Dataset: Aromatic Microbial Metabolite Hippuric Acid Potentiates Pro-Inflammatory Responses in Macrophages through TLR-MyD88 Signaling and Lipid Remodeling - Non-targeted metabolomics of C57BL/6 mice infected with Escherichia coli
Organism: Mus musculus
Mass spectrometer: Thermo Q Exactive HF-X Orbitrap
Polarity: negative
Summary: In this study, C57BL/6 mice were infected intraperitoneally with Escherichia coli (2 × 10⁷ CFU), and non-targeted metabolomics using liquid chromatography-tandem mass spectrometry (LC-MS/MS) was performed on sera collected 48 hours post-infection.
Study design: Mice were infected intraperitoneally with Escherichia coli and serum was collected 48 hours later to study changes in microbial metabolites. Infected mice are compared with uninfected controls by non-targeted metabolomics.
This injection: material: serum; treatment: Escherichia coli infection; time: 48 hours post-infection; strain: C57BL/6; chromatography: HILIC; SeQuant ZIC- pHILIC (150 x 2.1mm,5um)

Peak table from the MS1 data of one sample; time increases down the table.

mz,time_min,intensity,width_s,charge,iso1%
346.2109,1.85,3.2e5,13,-,-
540.3104,1.85,3.2e5,17,-,-
141.0113,1.85,3.2e5,11,-,-
145.0830,1.85,3.1e5,12,-,-
259.1188,1.85,3.0e5,18,-,-
246.0808,1.85,2.8e5,10,-,-
136.0403,1.85,2.7e5,15,-,-
309.1710,1.85,2.5e5,12,-,-
267.1240,1.85,2.4e5,10,-,-
571.3456,1.85,2.0e5,10,-,-
108.8142,1.85,1.9e5,12,-,-
460.3286,1.85,1.8e5,7,-,-
146.0925,1.85,1.8e5,10,-,-
271.1920,1.85,1.8e5,16,-,-
180.0194,1.87,1.6e6,13,-,-
520.3416,1.87,1.3e6,15,-,-
602.3112,1.87,1.2e6,15,1,34
365.2335,1.87,9.1e5,16,1,23
578.3110,1.87,8.8e5,9,1,23
170.0823,1.87,7.2e5,11,-,-
492.2503,1.87,6.8e5,16,-,-
154.0874,1.87,6.2e5,34,-,-
125.0009,1.87,5.7e5,13,-,-
431.2203,1.87,5.6e5,11,-,-
178.5812,1.87,4.7e5,13,-,-
279.2421,1.87,4.6e5,9,-,-
540.3314,1.87,4.1e5,11,-,-
139.0829,1.87,4.0e5,12,-,-
139.0846,1.87,3.5e5,12,-,-
358.1698,1.87,3.4e5,9,-,-
436.2836,1.87,3.2e5,15,-,-
102.3112,1.87,2.7e5,13,-,-
102.3102,1.87,2.6e5,13,-,-
238.1088,1.87,2.3e5,31,-,-
108.3104,1.87,1.9e5,12,-,-
242.0497,1.87,1.9e5,6,-,-
538.3158,1.87,1.8e5,7,-,-
108.8152,1.87,1.7e5,10,-,-
468.2497,1.89,2.3e6,12,1,26
405.2651,1.89,1.6e6,15,1,29
147.0663,1.89,1.4e6,11,-,-
202.1086,1.89,1.0e6,10,-,-
281.2577,1.89,5.5e5,9,-,-
236.0931,1.89,5.5e5,8,-,-
255.2268,1.89,5.2e5,7,-,-
248.0964,1.89,4.1e5,10,-,-
512.2791,1.89,3.3e5,18,-,-
151.0166,1.89,3.2e5,13,-,-
145.0848,1.89,2.3e5,12,-,-
187.0612,1.89,2.0e5,13,-,-
163.0166,1.89,1.8e5,7,-,-
101.0608,1.91,2.8e6,36,-,-
165.0557,1.91,1.8e6,7,1,14
130.0872,1.91,1.3e6,7,-,-
151.0400,1.91,8.5e5,11,-,-
216.1242,1.91,6.3e5,8,-,-
107.0502,1.91,5.5e5,11,-,-
255.2411,1.91,5.2e5,10,-,-
225.0079,1.91,3.9e5,12,-,-
201.0770,1.91,3.5e5,13,-,-
279.1630,1.91,2.7e5,21,-,-
217.1083,1.91,2.4e5,6,-,-
249.1499,1.91,2.0e5,22,-,-
130.9312,1.91,1.8e5,25,-,-
111.0199,1.91,1.7e5,10,-,-
128.0842,1.92,2.8e6,4,-,-
415.1977,1.92,2.0e6,8,1,24
96.9600,1.92,1.8e6,10,-,-
377.1973,1.92,1.5e6,11,1,23
554.3108,1.92,1.5e6,10,1,33
135.0451,1.92,1.3e6,6,-,-
183.0333,1.92,1.1e6,8,-,-
255.2255,1.92,1.0e6,9,-,-
420.9866,1.92,9.2e5,6,-,-
279.2433,1.92,5.2e5,6,-,-
85.0659,1.92,4.8e5,6,-,-
250.1086,1.92,3.5e5,4,-,-
564.3315,1.92,3.2e5,13,-,-
528.2951,1.92,3.1e5,4,-,-
257.1760,1.94,2.1e6,6,-,-
533.0213,1.94,1.3e6,8,1,25
180.0303,1.94,1.3e6,4,-,-
178.0332,1.94,9.1e5,7,-,-
347.2229,1.94,8.2e5,7,-,-
537.2347,1.94,7.1e5,4,-,-
379.2128,1.94,6.1e5,7,-,-
361.2026,1.94,5.4e5,7,-,-
157.0506,1.94,4.5e5,7,-,-
143.0713,1.94,3.6e5,13,-,-
97.0658,1.94,3.2e5,7,-,-
171.0664,1.94,3.0e5,19,-,-
116.0433,1.94,2.5e5,6,-,-
229.1082,1.94,2.4e5,8,-,-
542.3117,1.94,2.4e5,8,-,-
258.1347,1.94,2.1e5,3,-,-
671.4670,1.94,2.1e5,6,-,-
199.0613,1.94,1.6e5,11,-,-
85.0295,1.96,3.4e6,4,-,-
91.0221,1.96,3.1e6,61,-,-
179.0115,1.96,2.5e6,6,-,-
